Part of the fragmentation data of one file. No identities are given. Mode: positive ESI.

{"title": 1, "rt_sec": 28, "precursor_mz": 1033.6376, "data": [[757.6646, 999], [485.3005, 856], [458.2949, 837], [617.2694, 802], [414.2710, 796]]}

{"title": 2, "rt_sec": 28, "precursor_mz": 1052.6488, "data": [[458.3004, 999], [485.2948, 931], [929.8093, 836], [541.9660, 794], [434.9299, 788], [448.7880, 737]]}

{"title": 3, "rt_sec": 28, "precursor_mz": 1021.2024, "data": [[898.5504, 999], [485.2993, 957], [441.2699, 882], [855.5617, 743], [635.3994, 717], [970.1143, 707], [840.6721, 681]]}

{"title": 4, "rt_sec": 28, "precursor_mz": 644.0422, "data": [[591.3604, 999], [547.3336, 592], [635.3870, 537], [415.2546, 516], [459.2833, 385], [503.3086, 373], [460.2856, 319], [441.2714, 295], [420.8282, 227]]}

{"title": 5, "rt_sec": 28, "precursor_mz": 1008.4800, "data": [[415.2620, 999], [441.2733, 838], [982.9125, 762], [899.5364, 702], [598.3386, 686], [638.9712, 613]]}

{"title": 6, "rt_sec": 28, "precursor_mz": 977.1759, "data": [[547.3382, 999], [459.2848, 912], [441.2700, 773], [529.3232, 743], [898.5728, 699], [899.5641, 684], [502.3221, 657], [458.2951, 651], [415.2590, 644], [485.2931, 632]]}

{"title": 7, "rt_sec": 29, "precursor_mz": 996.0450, "data": [[441.2689, 999], [573.3515, 685], [811.4962, 603], [679.4136, 479], [678.4271, 460], [503.3093, 453], [635.3967, 440], [529.3251, 431], [414.2729, 396], [415.2583, 388]]}

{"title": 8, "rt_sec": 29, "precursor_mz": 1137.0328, "data": [[441.2704, 999], [767.4730, 454], [855.5262, 433], [485.2968, 423], [415.2549, 346], [749.4494, 338], [591.3678, 334], [590.3760, 315], [740.4711, 313], [1119.6722, 305]]}

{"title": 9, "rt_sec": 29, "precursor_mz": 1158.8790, "data": [[573.3527, 999], [942.5922, 443], [1144.3916, 403], [529.3180, 332], [415.2582, 326], [1068.5137, 319], [441.2750, 306], [414.2703, 303], [547.3466, 297], [611.2361, 293]]}

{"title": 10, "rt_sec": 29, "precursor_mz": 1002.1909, "data": [[441.2691, 999], [898.5671, 902], [767.4766, 839], [503.3100, 763], [617.3810, 750], [810.5051, 740], [529.3176, 707], [942.5774, 694], [982.4389, 656], [757.4719, 609]]}

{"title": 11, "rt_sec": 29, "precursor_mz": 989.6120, "data": [[898.5657, 999], [960.5980, 960], [942.5913, 594], [414.2707, 587], [943.5914, 555], [766.4811, 535], [485.2976, 515], [503.3100, 514], [722.4588, 501], [459.2845, 492]]}

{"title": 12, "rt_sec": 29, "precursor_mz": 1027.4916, "data": [[441.2687, 999], [898.5670, 581], [529.3218, 579], [485.2980, 572], [960.5938, 548], [767.4756, 537], [987.6078, 525], [705.4376, 521], [916.5677, 486], [943.6055, 472]]}

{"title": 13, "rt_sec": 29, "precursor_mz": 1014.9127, "data": [[872.5422, 999], [810.4966, 994], [441.2714, 904], [735.4579, 886], [485.2978, 881], [829.9569, 856], [458.2896, 722]]}

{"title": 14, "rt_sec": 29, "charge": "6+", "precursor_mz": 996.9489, "data": [[529.3234, 999], [1075.6649, 868], [441.2732, 859], [503.3087, 750], [872.5456, 734], [916.5687, 721], [1488.9153, 721], [4766.2856, 704], [1163.7090, 685], [4839.4824, 681]]}

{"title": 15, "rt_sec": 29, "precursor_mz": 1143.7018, "data": [[441.2714, 999], [898.5710, 737], [1074.6620, 610], [989.9553, 574], [635.3982, 541], [458.3024, 520], [904.5984, 489], [617.3744, 477], [591.3660, 467]]}

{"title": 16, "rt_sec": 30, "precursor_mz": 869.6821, "data": [[459.2809, 999], [414.2700, 965], [529.3237, 947], [485.2988, 904], [591.3649, 852], [810.5162, 751], [749.4570, 680], [441.2714, 652], [855.5275, 641], [590.3786, 608]]}

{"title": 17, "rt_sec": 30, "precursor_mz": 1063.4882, "data": [[441.2715, 999], [485.2975, 915], [1048.6429, 429], [828.5169, 392], [899.5568, 386], [415.2561, 374], [529.3253, 370], [1030.6431, 330], [898.5547, 330], [503.3127, 309]]}

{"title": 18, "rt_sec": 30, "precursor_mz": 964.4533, "data": [[459.2816, 999], [898.5565, 918], [441.2714, 857], [485.2970, 729], [617.3799, 724], [811.4974, 721], [503.3122, 687], [414.2715, 673], [679.4180, 655], [828.5195, 646]]}

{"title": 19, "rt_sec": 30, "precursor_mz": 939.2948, "data": [[441.2721, 999], [485.2981, 973], [503.3086, 887], [415.2576, 872], [547.3370, 544], [767.4769, 506], [458.2968, 499], [573.3503, 485], [723.4438, 484], [828.5196, 464]]}

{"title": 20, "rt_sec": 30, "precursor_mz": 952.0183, "data": [[415.2547, 999], [723.4482, 759], [679.4333, 399], [916.5728, 376], [810.5146, 372], [899.5505, 356], [784.4891, 348], [485.2985, 347], [591.3642, 344], [441.2707, 325]]}

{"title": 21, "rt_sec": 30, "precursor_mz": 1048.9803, "data": [[899.5593, 999], [485.3015, 927], [591.3643, 843], [529.3205, 809], [502.3275, 792], [441.2729, 790], [987.6008, 786], [459.2810, 753], [811.5092, 709], [1004.6289, 699]]}

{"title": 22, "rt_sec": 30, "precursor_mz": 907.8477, "data": [[459.2822, 999], [415.2558, 538], [679.4130, 456], [485.2966, 428], [635.3897, 402], [547.3332, 396], [899.5449, 396], [441.2704, 361], [529.3240, 360], [520.3329, 349]]}

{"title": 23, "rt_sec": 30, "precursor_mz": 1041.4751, "data": [[441.2671, 999], [415.2542, 587], [485.2979, 520], [696.4431, 469], [1031.6244, 434], [661.4005, 402], [960.5974, 398], [828.5198, 395], [872.5420, 379], [414.2701, 370]]}

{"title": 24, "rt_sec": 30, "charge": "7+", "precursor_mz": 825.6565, "data": [[397.2423, 999], [3063.8643, 767], [1224.7244, 687], [3701.0803, 683], [441.2744, 643], [916.5528, 624], [1008.0990, 599], [679.4254, 593], [1254.1570, 559], [917.3525, 548]]}

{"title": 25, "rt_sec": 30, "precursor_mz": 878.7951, "data": [[441.2684, 999], [767.4748, 693], [685.1554, 589], [485.6372, 568], [414.2677, 523]]}

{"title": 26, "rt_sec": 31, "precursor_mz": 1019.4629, "data": [[485.2970, 999], [458.2963, 938], [459.2837, 918], [722.4541, 804], [441.2693, 793], [960.6083, 761], [678.4155, 732], [942.5870, 720], [502.3230, 686], [986.6089, 664]]}

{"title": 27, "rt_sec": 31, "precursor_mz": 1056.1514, "data": [[441.2687, 999], [573.3467, 667], [591.3621, 616], [529.3244, 599], [855.5379, 588], [546.3563, 555], [722.4601, 535], [1048.6519, 534], [503.3221, 502], [485.2960, 427]]}

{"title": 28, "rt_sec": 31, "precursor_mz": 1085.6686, "data": [[986.6082, 999], [485.2935, 707], [722.4533, 700], [898.5560, 632], [441.2690, 630], [1074.6685, 606], [546.3481, 584], [634.4028, 582], [573.3455, 549], [562.3466, 547]]}

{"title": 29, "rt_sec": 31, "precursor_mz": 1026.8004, "data": [[441.2711, 999], [485.2960, 593], [828.5259, 523], [634.4057, 500], [546.3504, 463], [723.4382, 440], [898.5591, 425], [415.2534, 419], [661.4009, 415], [987.6096, 402]]}

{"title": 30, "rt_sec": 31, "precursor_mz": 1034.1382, "data": [[441.2696, 999], [942.5816, 576], [678.4270, 525], [617.3752, 440], [415.2559, 433], [899.5636, 424], [960.5833, 350], [635.3979, 343], [546.3454, 336], [723.4458, 319]]}

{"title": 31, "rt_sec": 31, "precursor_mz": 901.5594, "data": [[415.2573, 999], [441.2712, 569], [459.2822, 501], [767.4712, 367], [837.4985, 352], [855.5342, 349], [634.4092, 349], [811.5015, 339], [414.2709, 329], [503.3154, 315]]}

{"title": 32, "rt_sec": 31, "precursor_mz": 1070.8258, "data": [[942.5886, 999], [811.5055, 953], [784.4935, 789], [1030.6414, 781], [414.2690, 778], [441.2709, 713], [485.2970, 694], [529.3282, 690], [503.3093, 670], [573.3486, 645]]}

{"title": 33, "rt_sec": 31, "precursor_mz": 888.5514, "data": [[441.2692, 999], [784.5026, 847], [855.5258, 840], [766.4785, 661], [485.3044, 646], [737.1122, 618], [679.7492, 585], [534.8712, 583]]}

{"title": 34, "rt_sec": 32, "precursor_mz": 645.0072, "data": [[459.2790, 999], [591.3641, 852], [442.9651, 810], [547.3359, 709], [518.3245, 608], [415.2540, 576], [460.2877, 551], [503.3067, 542]]}

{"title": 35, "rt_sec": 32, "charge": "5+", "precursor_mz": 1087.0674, "data": [[2927.5149, 999], [4379.0010, 884], [4815.5435, 849], [1062.2999, 725], [1441.7402, 686], [524.3783, 680], [761.0634, 660], [1293.3441, 660], [427.0189, 556]]}

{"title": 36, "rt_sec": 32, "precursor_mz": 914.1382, "data": [[855.5214, 999], [856.5350, 856], [441.2711, 765], [722.4431, 750], [551.2346, 676], [503.3057, 665], [782.4876, 608], [659.3013, 595], [909.0840, 589], [856.6931, 576]]}

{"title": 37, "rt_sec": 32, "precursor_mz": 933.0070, "data": [[553.8474, 999], [415.2532, 815], [591.3611, 774], [459.2802, 718], [883.3265, 713], [723.4464, 690], [519.1097, 621], [450.6351, 583]]}

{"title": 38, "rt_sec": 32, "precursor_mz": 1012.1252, "data": [[987.6146, 999], [529.3168, 741], [855.5261, 694], [942.5999, 657], [415.2529, 644], [432.7924, 592], [418.7662, 556], [410.7154, 545]]}

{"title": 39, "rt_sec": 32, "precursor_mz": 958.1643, "data": [[591.3610, 999], [458.3011, 909], [886.3538, 835], [685.5090, 820], [485.3035, 777], [441.2749, 722]]}

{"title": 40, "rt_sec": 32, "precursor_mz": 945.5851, "data": [[942.5809, 999], [485.3034, 773], [415.2500, 722], [603.0607, 674], [608.3888, 650], [767.4724, 644], [573.3533, 588], [459.2844, 575], [441.2700, 564], [508.4860, 479]]}

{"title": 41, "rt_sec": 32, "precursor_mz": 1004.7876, "data": [[446.2822, 999], [652.0676, 993], [499.6001, 991]]}

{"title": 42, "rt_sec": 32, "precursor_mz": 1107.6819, "data": [[5772.1021, 999], [1763.4574, 762], [1238.7406, 696], [1454.3145, 666], [1426.8943, 663]]}

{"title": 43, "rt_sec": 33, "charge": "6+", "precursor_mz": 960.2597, "data": [[3475.9724, 999], [3206.0933, 960], [3782.6956, 936], [3747.3921, 916], [441.2607, 621], [427.4310, 619]]}

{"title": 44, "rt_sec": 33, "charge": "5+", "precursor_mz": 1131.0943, "data": [[1767.1014, 999], [756.2885, 757], [495.7044, 631]]}

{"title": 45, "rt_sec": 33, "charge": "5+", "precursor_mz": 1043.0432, "data": [[3423.9983, 999], [2646.7285, 942], [596.8300, 822], [380.5702, 709]]}

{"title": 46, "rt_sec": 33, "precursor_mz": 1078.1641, "data": [[414.2744, 999], [529.3107, 963], [462.2583, 950], [503.5031, 943]]}

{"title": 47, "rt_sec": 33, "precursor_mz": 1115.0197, "data": [[1092.1172, 999], [937.0804, 941], [558.4688, 862]]}

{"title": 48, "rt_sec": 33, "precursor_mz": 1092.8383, "data": [[470.2574, 999]]}

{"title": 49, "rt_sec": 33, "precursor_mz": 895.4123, "data": [[495.9246, 999], [436.9239, 941], [430.1264, 870]]}

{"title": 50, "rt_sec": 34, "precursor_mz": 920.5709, "data": [[562.4314, 999], [714.7595, 918]]}

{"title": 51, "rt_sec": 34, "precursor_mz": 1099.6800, "data": [[531.7756, 999], [560.2268, 990], [566.2422, 964], [692.2562, 961], [485.2920, 831]]}

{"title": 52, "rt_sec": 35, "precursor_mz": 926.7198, "data": [[521.9700, 999], [674.1693, 913]]}

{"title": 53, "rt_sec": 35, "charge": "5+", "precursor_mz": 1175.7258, "data": [[5728.2827, 999], [5673.4600, 885], [1818.3899, 558], [401.1340, 554], [515.6599, 485], [458.8200, 467]]}

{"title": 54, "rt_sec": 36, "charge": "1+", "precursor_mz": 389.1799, "data": [[271.9653, 999], [214.0064, 741], [242.0007, 536], [273.9616, 512], [258.1111, 397], [104.1070, 107], [272.9692, 78], [191.0408, 75], [215.0092, 60], [385.3230, 59]]}

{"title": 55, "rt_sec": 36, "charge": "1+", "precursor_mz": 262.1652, "data": [[134.0189, 999], [262.1653, 914], [221.0194, 312], [85.0285, 210], [145.0497, 172], [135.9776, 70], [194.0220, 55], [200.9781, 40]]}

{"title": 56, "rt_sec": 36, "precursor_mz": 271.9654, "data": [[214.0065, 999], [271.9651, 187]]}

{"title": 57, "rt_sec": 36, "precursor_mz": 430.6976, "data": [[226.9517, 999], [158.9642, 653], [90.9767, 373]]}

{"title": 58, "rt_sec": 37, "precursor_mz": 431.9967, "data": [[374.0372, 999], [226.9515, 344], [227.9553, 316], [158.9642, 270], [90.9768, 188], [296.0278, 133], [159.9676, 119], [228.0408, 88], [160.0345, 57], [228.0203, 54]]}

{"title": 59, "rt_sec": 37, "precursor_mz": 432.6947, "data": [[280.0922, 999], [374.0371, 678], [226.9519, 405], [158.9641, 302], [228.9559, 296], [375.0395, 293], [90.9768, 240], [104.1071, 229], [221.0185, 200], [227.9557, 182]]}

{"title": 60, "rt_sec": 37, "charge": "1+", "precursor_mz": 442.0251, "data": [[374.0372, 999]]}

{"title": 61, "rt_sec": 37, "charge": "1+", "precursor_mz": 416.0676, "data": [[280.0918, 999], [221.0188, 278], [104.1073, 192], [280.0574, 109]]}

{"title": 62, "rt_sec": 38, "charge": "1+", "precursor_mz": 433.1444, "data": [[280.0925, 999], [221.0188, 231], [104.1072, 164], [229.9805, 138], [375.0388, 127], [433.1458, 125], [328.8549, 120], [297.9666, 120], [112.8961, 77], [168.9647, 69]]}

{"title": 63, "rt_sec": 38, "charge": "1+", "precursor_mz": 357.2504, "data": [[357.2498, 999], [220.8584, 33], [72.0808, 33], [229.1541, 33], [221.0416, 31], [228.0391, 22], [319.8977, 19], [269.1638, 17], [314.2947, 17], [137.8983, 16]]}

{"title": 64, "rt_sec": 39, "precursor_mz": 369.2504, "data": [[369.2497, 999], [96.9220, 175], [241.1550, 51], [164.9302, 45], [84.0807, 39], [106.9507, 25], [304.8348, 21], [232.8961, 18], [254.9000, 15], [244.0079, 12]]}

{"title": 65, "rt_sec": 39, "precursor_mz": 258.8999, "data": [[104.1071, 999], [122.9246, 813], [105.1105, 387], [125.0000, 42]]}

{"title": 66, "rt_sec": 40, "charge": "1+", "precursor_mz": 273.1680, "data": [[273.1672, 999]]}

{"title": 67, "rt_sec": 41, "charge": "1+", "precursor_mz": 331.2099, "data": [[331.2094, 999], [98.9842, 17], [262.8387, 16], [135.1599, 9], [139.1541, 9], [54.9131, 9], [58.0029, 8], [52.8998, 7]]}

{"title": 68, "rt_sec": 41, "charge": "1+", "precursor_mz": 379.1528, "data": [[379.1500, 999], [228.0379, 131], [365.1878, 121], [244.0106, 120], [244.9621, 119], [65.9037, 115], [102.8501, 102]]}

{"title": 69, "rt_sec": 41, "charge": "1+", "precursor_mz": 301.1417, "data": [[301.1400, 999], [180.9040, 451], [282.8517, 76], [164.9298, 34], [184.0744, 19], [163.8691, 18]]}

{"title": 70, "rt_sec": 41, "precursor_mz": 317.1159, "data": [[196.8783, 999], [180.9042, 808], [202.8851, 290], [168.9637, 180], [277.8782, 134], [219.0810, 129], [74.9760, 122]]}

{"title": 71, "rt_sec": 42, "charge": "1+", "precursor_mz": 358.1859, "data": [[184.0735, 999], [175.1191, 83]]}

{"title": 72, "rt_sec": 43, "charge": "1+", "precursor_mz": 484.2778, "data": [[484.2774, 999], [351.2398, 64], [84.0810, 64], [155.1601, 22], [64.9479, 20], [242.0049, 16], [55.0806, 15], [60.9494, 15], [64.0376, 14]]}

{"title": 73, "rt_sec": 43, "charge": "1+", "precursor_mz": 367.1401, "data": [[184.0735, 999], [104.1071, 562], [367.1391, 102]]}

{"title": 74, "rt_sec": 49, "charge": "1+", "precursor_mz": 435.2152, "data": [[435.2138, 999], [66.6621, 74], [92.3303, 71], [92.4321, 71], [86.2593, 68], [74.1640, 65]]}

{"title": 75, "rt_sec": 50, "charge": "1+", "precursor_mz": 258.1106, "data": [[104.1071, 999], [258.1113, 420]]}

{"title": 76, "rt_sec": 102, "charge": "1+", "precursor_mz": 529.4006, "data": [[184.0735, 999]]}

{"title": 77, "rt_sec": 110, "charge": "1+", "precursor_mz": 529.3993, "data": [[184.0735, 999], [104.1071, 359], [529.3997, 228], [511.3892, 81]]}

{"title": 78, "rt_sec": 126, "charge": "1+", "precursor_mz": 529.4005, "data": [[184.0737, 999], [104.1070, 739], [529.3978, 345], [511.3901, 88], [163.1294, 67]]}

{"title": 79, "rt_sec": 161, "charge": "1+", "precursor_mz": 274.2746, "data": [[274.2741, 999], [93.3730, 11], [63.2290, 10], [88.1943, 10]]}

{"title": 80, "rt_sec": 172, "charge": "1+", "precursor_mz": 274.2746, "data": [[274.2741, 999], [227.4156, 12], [194.0357, 11], [124.2867, 10]]}

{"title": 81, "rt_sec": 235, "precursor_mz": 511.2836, "data": [[142.9388, 999]]}

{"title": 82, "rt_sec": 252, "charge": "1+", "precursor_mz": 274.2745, "data": [[274.2741, 999], [226.9464, 10]]}

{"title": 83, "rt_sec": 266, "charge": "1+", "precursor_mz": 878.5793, "data": [[415.1741, 999], [527.3009, 977], [471.2375, 777], [675.3543, 289], [540.9415, 230], [338.1648, 220], [86.0239, 191], [269.0042, 184], [83.0210, 162]]}

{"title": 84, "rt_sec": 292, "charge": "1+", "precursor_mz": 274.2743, "data": [[274.2740, 999], [173.3900, 11], [99.2937, 11], [216.6844, 10], [231.9942, 9]]}

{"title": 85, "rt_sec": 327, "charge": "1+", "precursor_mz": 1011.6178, "data": [[1011.6176, 999], [446.3828, 37], [588.2665, 35], [560.5481, 35], [544.3621, 33], [211.8095, 32], [540.2255, 31], [199.0560, 31], [424.8211, 29], [316.2226, 28]]}

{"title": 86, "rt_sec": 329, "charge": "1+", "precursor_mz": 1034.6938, "data": [[91.3672, 999], [449.5465, 832], [147.6732, 809], [196.4095, 763], [359.9787, 720], [102.3920, 669], [80.3223, 656], [241.9516, 639], [80.7241, 627]]}

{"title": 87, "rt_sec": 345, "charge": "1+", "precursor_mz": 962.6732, "data": [[770.9764, 999], [617.1426, 968], [127.9730, 834], [87.9085, 777]]}

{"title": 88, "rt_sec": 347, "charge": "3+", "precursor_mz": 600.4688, "data": [[404.8474, 999], [415.2565, 377], [133.0857, 198], [386.8358, 192], [404.8969, 71], [177.1122, 67], [1758.0458, 59], [600.4725, 55], [710.3914, 54], [221.1388, 44]]}

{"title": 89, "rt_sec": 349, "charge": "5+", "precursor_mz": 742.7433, "data": [[546.7902, 999], [528.7793, 424], [644.7689, 170], [3669.8792, 133], [3341.6936, 127], [2585.7976, 127], [3129.5127, 124], [510.7672, 121], [2624.0696, 117], [907.3860, 109]]}

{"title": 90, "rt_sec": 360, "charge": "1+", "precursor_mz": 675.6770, "data": [[338.3409, 999], [184.0738, 518], [321.3160, 300], [303.3044, 110], [538.3093, 98], [187.7906, 95], [95.0851, 85], [332.2454, 77], [63.0791, 75]]}

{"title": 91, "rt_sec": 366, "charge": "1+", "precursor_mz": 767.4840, "data": [[429.2029, 999], [459.2457, 526], [339.2903, 215], [309.2429, 205], [120.9662, 190], [542.0208, 120], [484.2068, 118], [431.4120, 116], [558.3926, 111], [434.5331, 109]]}

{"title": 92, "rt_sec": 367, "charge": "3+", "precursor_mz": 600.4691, "data": [[404.8474, 999], [415.2545, 364], [386.8383, 264], [133.0856, 104], [686.2914, 57], [177.1128, 57], [284.8894, 54], [1063.9232, 52], [1076.3015, 50], [500.9579, 50]]}

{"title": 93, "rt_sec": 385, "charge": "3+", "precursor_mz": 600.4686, "data": [[404.8474, 999], [415.2552, 300], [386.8387, 265], [133.0856, 230], [177.1121, 87], [1603.0262, 72], [919.3663, 69], [1333.0945, 62], [1692.6849, 62], [1360.9858, 60]]}

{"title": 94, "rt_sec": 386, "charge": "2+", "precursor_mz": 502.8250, "data": [[386.8375, 999], [404.8475, 802], [284.8892, 633], [164.9299, 302], [88.1122, 270], [368.8270, 219], [266.8781, 205], [306.8714, 185], [361.2737, 182], [386.8849, 73]]}

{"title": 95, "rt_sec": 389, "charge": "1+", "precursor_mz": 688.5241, "data": [[184.0735, 999], [89.0598, 110], [133.0859, 57]]}

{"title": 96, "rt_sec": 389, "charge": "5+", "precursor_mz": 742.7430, "data": [[546.7894, 999], [528.7786, 663], [3058.8621, 133], [3236.9856, 129], [3647.6013, 115], [510.7716, 112], [644.7701, 95], [614.6804, 87], [740.2292, 79], [449.3203, 75]]}

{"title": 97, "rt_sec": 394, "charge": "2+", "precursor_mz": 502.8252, "data": [[386.8378, 999], [404.8482, 815], [284.8897, 632], [164.9305, 290], [368.8265, 225], [88.1123, 174], [266.8784, 162], [306.8702, 123], [284.9200, 51], [382.8663, 48]]}

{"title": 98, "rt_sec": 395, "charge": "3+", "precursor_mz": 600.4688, "data": [[404.8465, 999], [415.2523, 510], [386.8378, 229], [133.0860, 191], [1201.5741, 63], [502.8174, 58], [600.4744, 55], [177.1117, 54], [347.8137, 47], [409.9759, 45]]}

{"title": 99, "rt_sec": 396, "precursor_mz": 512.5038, "data": [[512.5054, 999], [133.0857, 328], [327.2023, 310], [256.2646, 295], [89.0598, 258], [396.7920, 163], [283.2633, 163], [414.8048, 59], [177.1125, 55], [102.0121, 39]]}

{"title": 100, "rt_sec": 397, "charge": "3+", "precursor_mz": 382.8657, "data": [[284.8890, 999], [164.9301, 615], [266.8785, 462], [262.9069, 169], [142.9480, 84], [244.8963, 57], [364.8550, 40]]}

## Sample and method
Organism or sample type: Homo sapiens
Mass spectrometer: Thermo Q Exactive Orbitrap
Study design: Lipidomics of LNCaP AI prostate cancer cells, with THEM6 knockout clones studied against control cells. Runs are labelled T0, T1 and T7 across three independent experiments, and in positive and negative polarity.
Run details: method: positive polarity, reversed-phase C18; extract: butanol-methanol (1:1); strain: LNCaP AI; material: LNCaP AI cells; chromatography: Reversed phase; Acquity CSH C18 (100 x 2.1mm, 1.7um)
Study: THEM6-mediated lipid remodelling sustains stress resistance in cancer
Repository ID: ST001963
